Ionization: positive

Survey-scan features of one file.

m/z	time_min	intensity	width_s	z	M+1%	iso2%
114.969	2.78	1.6e1	8	-	-	-
111.979	2.78	1.3e1	4	-	-	-
404.146	2.79	5.7e1	3	-	-	-
128.950	2.79	5.5e1	21	-	-	-
132.100	2.87	1.7e1	2	-	-	-
363.162	2.92	5.9e1	5	-	-	-
186.954	2.93	3.2e1	12	-	-	-
135.100	2.94	3.8e1	3	-	-	-
342.210	2.95	4.2e1	4	-	-	-
141.958	2.98	4.2e1	25	-	-	-
145.929	2.98	1.6e1	5	-	-	-
111.018	3.04	2.6e1	11	-	-	-
114.973	3.04	1.5e1	9	-	-	-
298.095	3.04	4.3e1	3	-	-	-
231.162	3.09	4.3e1	2	-	-	-
235.145	3.10	7.4e1	3	-	-	-
186.957	3.12	2.9e1	11	-	-	-
157.083	3.14	3.8e1	3	-	-	-
112.016	3.14	1.2e1	5	-	-	-
128.948	3.15	4.3e1	6	-	-	-
130.966	3.17	5.4e1	65	-	-	-
158.001	3.18	1.6e1	15	-	-	-
223.106	3.20	2.5e1	3	-	-	-
307.169	3.23	6.7e1	4	-	-	-
111.020	3.24	2.3e1	8	-	-	-
295.162	3.24	2.0e1	4	-	-	-
113.964	3.26	5.9e1	73	-	-	-
112.957	3.29	1.5e1	5	-	-	-
159.958	3.29	1.3e1	4	-	-	-
338.082	3.31	2.7e1	3	-	-	-
111.982	3.31	1.8e1	6	-	-	-
141.958	3.33	3.7e1	13	-	-	-
171.063	3.34	2.2e1	4	-	-	-
145.932	3.34	1.8e1	6	-	-	-
115.966	3.35	1.8e1	6	1	11	-
114.970	3.36	1.2e1	14	-	-	-
604.156	3.36	1.2e1	4	-	-	-
128.950	3.37	5.1e1	46	-	-	-
222.117	3.37	1.4e1	3	-	-	-
114.088	3.39	2.5e1	5	-	-	-
110.015	3.39	1.3e1	8	-	-	-
743.187	3.40	1.7e1	4	-	-	-
111.985	3.41	2.6e1	5	-	-	-
139.021	3.43	1.3e1	5	-	-	-
147.044	3.47	2.7e1	5	-	-	-
787.221	3.48	3.3e1	4	-	-	-
112.015	3.53	1.3e1	6	-	-	-
114.965	3.53	1.2e1	7	-	-	-
594.794	3.54	1.8e1	4	-	-	-
115.965	3.54	1.3e1	12	-	-	-
259.111	3.54	1.3e1	4	-	-	-
457.110	3.55	1.5e1	4	-	-	-
186.956	3.59	3.5e1	19	-	-	-
1162.270	3.61	4.8e1	3	-	-	-
1214.209	3.61	3.2e1	2	-	-	-
634.561	3.61	1.2e1	3	-	-	-
608.612	3.62	1.2e1	5	-	-	-
436.172	3.63	3.4e1	5	-	-	-
111.986	3.63	1.3e1	5	-	-	-
157.998	3.63	1.2e1	4	-	-	-
130.967	3.64	5.9e1	27	-	-	-
177.051	3.67	7.2e1	4	-	-	-
182.965	3.67	1.3e1	4	-	-	-
467.118	3.68	3.2e1	4	-	-	-
452.164	3.69	2.2e1	4	-	-	-
112.014	3.69	1.7e1	3	-	-	-
147.042	3.70	2.0e1	3	-	-	-
117.933	3.70	1.2e1	9	-	-	-
128.953	3.71	4.1e1	7	-	-	-
111.022	3.73	2.2e1	6	-	-	-
727.216	3.75	1.6e1	3	1	44	-
112.016	3.75	1.6e1	7	-	-	-
141.958	3.76	4.1e1	25	-	-	-
452.169	3.79	3.1e1	4	-	-	-
724.046	3.80	1.8e1	3	-	-	-
1741.423	3.81	6.9e1	3	-	-	-
608.094	3.81	6.1e1	4	2	65	-
607.607	3.81	5.9e1	3	2	121	-
1742.399	3.81	5.1e1	2	-	-	-
318.030	3.81	2.2e1	4	-	-	-
1193.262	3.81	1.6e1	3	-	-	-
1185.259	3.81	1.5e1	2	-	-	-
1215.210	3.81	7.2e1	4	1	52	34
680.063	3.81	6.4e1	3	-	-	-
597.144	3.81	6.2e1	6	1	41	-
580.759	3.81	2.1e1	3	-	-	-
629.122	3.81	1.9e1	5	-	-	-
681.086	3.84	2.8e1	4	-	-	-
406.165	3.86	5.5e1	9	-	-	-
600.107	3.88	3.7e1	4	-	-	-
601.097	3.88	1.5e1	3	-	-	-
1145.292	3.89	7.2e1	2	-	-	-
708.059	3.89	2.0e1	5	-	-	-
1200.219	3.89	1.3e1	3	-	-	-
341.134	3.91	1.6e1	3	-	-	-
385.132	3.92	3.1e1	3	-	-	-
209.148	3.92	4.4e1	3	-	-	-
1274.218	3.93	6.1e1	3	1	90	-
666.084	3.93	4.5e1	2	-	-	-
644.160	3.94	4.3e1	5	-	-	-
112.015	3.94	1.2e1	5	-	-	-
515.138	3.95	7.3e1	3	-	-	-
727.201	3.97	6.6e1	4	-	-	-
423.150	3.98	1.5e1	4	-	-	-
422.155	3.99	5.7e1	2	-	-	-
141.959	4.00	3.9e1	31	-	-	-
582.157	4.00	2.7e1	5	-	-	-
110.018	4.00	1.6e1	7	-	-	-
158.001	4.00	1.3e1	7	-	-	-
337.053	4.02	4.8e1	4	-	-	-
186.955	4.02	2.9e1	9	-	-	-
209.150	4.03	7.2e1	3	-	-	-
169.977	4.03	1.4e1	7	-	-	-
652.796	4.04	7.3e1	3	-	-	-
666.065	4.05	1.8e1	4	-	-	-
603.097	4.06	2.8e1	3	-	-	-
1184.211	4.07	4.7e1	3	-	-	-
664.062	4.07	4.7e1	5	-	-	-
591.609	4.07	4.2e1	3	-	-	-
708.053	4.07	2.7e1	3	-	-	-
956.126	4.08	7.6e1	3	-	-	-
727.201	4.08	6.3e1	3	-	-	-
958.138	4.08	3.0e1	3	-	-	-
416.219	4.08	1.6e1	4	-	-	-
436.004	4.09	3.4e1	3	-	-	-
481.974	4.09	2.4e1	3	-	-	-
926.178	4.09	1.2e1	2	-	-	-
293.067	4.11	4.9e1	3	-	-	-
151.039	4.14	4.8e1	3	-	-	-
186.960	4.14	2.7e1	3	-	-	-
158.001	4.14	1.5e1	8	-	-	-
619.061	4.16	5.0e1	3	1	41	-
1182.198	4.17	5.7e1	3	1	99	-
592.108	4.17	4.2e1	4	2	63	-
591.595	4.17	1.8e1	4	-	-	-
618.060	4.18	7.0e1	4	-	-	-
664.064	4.18	5.1e1	5	-	-	-
330.548	4.18	3.1e1	5	-	-	-
659.085	4.18	1.8e1	5	-	-	-
303.140	4.19	3.0e1	4	-	-	-
181.049	4.20	5.1e1	3	-	-	-
563.199	4.20	1.8e1	3	-	-	-
159.102	4.21	3.9e1	3	-	-	-
115.964	4.23	1.8e1	6	-	-	-
757.213	4.24	1.7e1	3	-	-	-
159.965	4.24	1.6e1	3	-	-	-
145.925	4.24	1.2e1	6	-	-	-
186.956	4.24	3.5e1	18	-	-	-
128.951	4.25	5.0e1	13	-	-	-
111.980	4.26	1.3e1	7	-	-	-
339.072	4.27	4.7e1	6	-	-	-
111.017	4.28	2.9e1	12	-	-	-
651.086	4.30	3.8e1	3	-	-	-
633.109	4.30	3.0e1	3	-	-	-
1246.262	4.30	1.6e1	3	-	-	-
112.959	4.34	1.5e1	7	-	-	-
111.984	4.35	1.6e1	3	-	-	-
112.013	4.35	1.4e1	6	-	-	-
593.163	4.35	1.7e1	5	-	-	-
113.963	4.37	5.6e1	45	-	-	-
611.160	4.39	2.1e1	6	-	-	-
395.095	4.40	4.7e1	3	-	-	-
105.032	4.40	3.7e1	2	-	-	-
536.219	4.40	2.6e1	3	-	-	-
755.177	4.40	2.0e1	3	-	-	-
202.090	4.41	1.5e1	2	-	-	-
790.194	4.41	7.2e1	4	-	-	-
771.197	4.41	3.5e1	3	-	-	-
841.123	4.42	3.5e1	5	-	-	-
843.131	4.42	1.9e1	3	-	-	-
651.608	4.42	1.3e1	3	-	-	-
1303.250	4.43	4.2e1	3	-	-	-
801.165	4.43	3.9e1	3	-	-	-
809.184	4.43	3.6e1	2	-	-	-
820.186	4.43	2.6e1	3	-	-	-
1465.268	4.43	2.6e1	3	-	-	-
791.201	4.44	2.3e1	6	-	-	-
663.117	4.45	1.4e1	3	-	-	-
579.165	4.46	4.6e1	9	-	-	-
580.177	4.46	2.2e1	3	-	-	-
566.154	4.47	1.3e1	3	-	-	-
171.995	4.48	1.2e1	6	-	-	-
158.001	4.50	1.8e1	12	-	-	-
736.725	4.50	1.8e1	4	-	-	-
115.963	4.50	1.4e1	5	-	-	-
611.149	4.51	3.3e1	8	-	-	-
112.955	4.51	1.4e1	6	-	-	-
145.928	4.52	1.5e1	13	-	-	-
159.967	4.53	1.6e1	4	-	-	-
110.017	4.53	1.5e1	20	-	-	-
593.146	4.54	2.3e1	4	-	-	-
715.127	4.54	2.2e1	3	-	-	-
186.951	4.55	3.2e1	4	-	-	-
112.015	4.58	1.7e1	15	-	-	-
186.957	4.61	4.3e1	8	-	-	-
462.259	4.62	1.2e1	3	-	-	-
115.965	4.63	1.2e1	5	-	-	-
115.963	4.63	1.7e1	14	-	-	-
593.146	4.66	7.6e1	4	-	-	-
137.058	4.66	2.4e1	4	-	-	-
